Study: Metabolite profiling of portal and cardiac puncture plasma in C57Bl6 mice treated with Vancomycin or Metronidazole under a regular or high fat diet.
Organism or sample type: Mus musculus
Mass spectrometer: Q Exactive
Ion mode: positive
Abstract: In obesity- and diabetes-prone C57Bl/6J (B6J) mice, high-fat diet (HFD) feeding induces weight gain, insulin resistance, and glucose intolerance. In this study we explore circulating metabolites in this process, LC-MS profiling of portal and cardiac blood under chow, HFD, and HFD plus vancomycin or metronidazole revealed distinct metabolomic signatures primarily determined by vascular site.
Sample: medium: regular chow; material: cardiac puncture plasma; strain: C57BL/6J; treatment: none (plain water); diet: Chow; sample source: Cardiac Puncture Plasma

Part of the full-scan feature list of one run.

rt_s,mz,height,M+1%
432,158.099,1.8e5,-
432,148.042,1.9e6,-
432,273.088,3.4e5,14
432,773.646,8.1e5,50
432,192.158,2.1e5,6
433,759.630,1.4e6,46
433,188.034,2.1e5,-
433,176.065,2.5e6,-
433,140.999,3.1e5,-
434,745.615,1.9e5,59
434,171.148,2.0e6,-
434,729.584,1.2e6,43
434,329.140,2.4e5,16
434,260.122,2.2e5,-
434,312.038,2.2e5,8
434,781.612,1.8e5,-
434,114.091,6.3e5,-
434,123.091,4.3e5,-
435,731.600,2.5e6,46
435,753.580,3.7e5,41
436,171.184,3.3e5,-
436,78.171,2.8e5,-
437,123.091,1.0e6,-
437,90.976,5.4e5,-
437,717.583,3.7e5,43
437,158.963,2.2e5,-
437,116.106,9.8e5,-
437,78.283,2.0e5,-
437,161.091,1.8e5,-
437,78.172,8.5e5,-
437,78.172,6.0e5,-
438,343.283,2.1e5,-
438,184.072,7.8e5,-
438,245.221,2.9e5,14
438,114.091,1.1e6,8
438,78.173,1.2e6,-
438,78.284,4.7e5,-
438,78.283,3.3e5,-
438,741.523,2.3e5,40
438,236.163,2.2e5,19
438,128.070,1.9e5,-
439,719.564,3.4e5,41
439,780.451,2.0e5,40
440,90.976,1.8e6,-
440,399.243,8.2e5,47
440,689.553,1.8e6,45
440,146.091,4.5e5,10
441,401.721,2.3e5,42
441,80.615,1.8e5,-
442,711.534,1.4e6,44
442,723.534,1.4e6,55
442,793.536,1.1e6,38
442,726.052,3.1e5,-
442,791.521,2.8e5,69
442,779.521,3.3e5,-
442,780.544,2.1e5,41
442,209.084,5.5e5,-
442,675.537,3.2e5,-
443,697.519,6.0e5,42
443,232.114,4.3e5,-
443,158.954,2.4e5,-
443,727.527,2.0e5,-
443,185.114,3.9e5,-
443,668.864,1.5e6,18
443,736.851,2.3e6,14
443,158.956,5.1e5,-
443,635.372,3.4e5,-
443,261.129,2.7e5,-
443,70.539,2.0e5,-
444,135.002,1.3e6,-
444,737.352,6.9e5,47
444,270.975,5.6e5,-
444,600.878,5.3e5,-
444,85.648,2.9e5,-
444,236.070,1.5e6,11
444,101.003,2.5e5,-
444,304.056,1.8e5,-
444,202.179,7.2e5,-
444,771.345,6.4e5,-
444,70.540,4.0e5,-
444,669.366,4.0e5,-
444,78.094,3.4e5,-
444,78.092,1.9e5,-
444,160.967,6.9e5,-
444,703.359,5.0e5,-
445,105.042,5.3e5,-
445,92.980,5.8e5,-
445,772.848,3.5e5,-
446,364.928,8.7e5,-
446,296.941,4.0e5,-
446,132.002,1.5e6,-
446,199.989,3.0e5,-
446,294.930,2.9e5,-
446,157.083,2.3e5,-
447,146.092,9.6e5,-
447,630.442,6.3e5,39
447,698.427,2.3e5,-
447,277.096,1.9e5,-
448,608.461,3.5e5,35
448,104.106,1.7e6,-
448,343.067,2.2e5,-
448,321.085,2.2e5,-
448,299.104,5.5e5,15
449,616.426,2.2e5,-
449,168.037,1.8e5,-
449,118.085,1.2e6,-
449,173.077,8.2e5,-
449,261.129,2.9e5,-
449,145.107,9.9e5,-
449,217.103,6.1e5,-
449,628.426,3.4e5,39
450,118.122,3.3e5,-
450,72.080,2.3e6,-
451,143.153,3.5e5,9
451,119.089,1.7e6,-
451,433.997,5.5e5,12
451,130.085,5.2e5,-
451,423.734,2.0e5,36
451,366.010,5.5e5,10
451,606.445,3.5e5,37
451,283.124,2.5e5,17
451,142.085,2.1e5,-
451,100.075,1.9e5,-
451,421.256,7.0e5,49
451,501.984,4.2e5,-
451,182.984,3.4e5,-
451,573.056,2.0e5,-
451,295.126,1.9e5,-
452,369.096,1.3e6,12
452,379.246,2.2e5,-
452,230.036,1.5e6,8
452,301.109,9.4e5,12
452,602.411,8.2e5,31
452,261.143,6.4e5,14
452,222.147,3.8e5,-
452,437.083,2.4e5,9
452,580.429,1.5e6,34
452,758.562,4.0e5,48
452,440.169,2.9e5,19
452,505.070,2.2e5,-
452,141.065,1.3e6,7
452,448.219,2.2e5,-
453,377.146,5.8e5,-
453,238.086,4.5e5,-
453,786.593,2.5e5,61
453,174.123,1.9e5,-
453,123.055,1.8e5,-
453,306.073,8.2e5,8
453,309.159,4.4e5,16
453,171.148,1.0e6,11
453,130.086,9.5e5,7
453,550.384,5.9e5,35
453,572.366,5.0e5,34
454,125.129,5.2e5,-
454,600.396,2.0e5,-
455,148.096,9.3e5,-
455,658.304,6.7e5,36
455,578.414,4.6e5,35
455,566.414,2.1e5,33
455,173.200,1.9e5,8
455,118.122,1.4e6,8
455,380.187,2.2e6,-
455,591.321,1.5e6,18
455,132.101,1.3e6,-
455,402.169,7.2e5,15
455,151.096,2.8e5,-
456,182.984,4.6e5,-
456,470.157,3.1e5,20
456,184.984,1.9e5,-
456,570.351,1.3e6,33
456,140.999,2.6e5,-
456,381.191,3.9e5,18
456,260.184,9.5e5,13
456,245.074,5.3e5,-
457,548.369,7.3e5,35
457,642.366,1.9e5,29
457,132.101,1.5e6,8
457,614.335,4.8e5,29
457,574.380,1.0e6,31
457,195.002,2.2e5,-
457,88.112,2.0e5,-
457,279.132,2.0e5,32
458,130.122,3.2e5,8
458,173.020,5.2e5,-
458,144.981,4.5e5,-
458,171.185,4.4e5,-
458,182.984,8.4e5,-
458,164.929,5.4e5,-
458,195.122,5.3e5,-
458,141.958,4.7e5,-
458,634.304,4.0e5,42
458,184.985,2.9e5,-
458,612.319,2.7e5,35
459,90.976,2.0e6,-
459,142.947,8.5e5,-
459,560.364,3.6e5,34
459,140.999,2.6e5,-
459,144.065,2.2e5,-
459,162.075,1.8e6,6
459,146.979,2.5e5,-
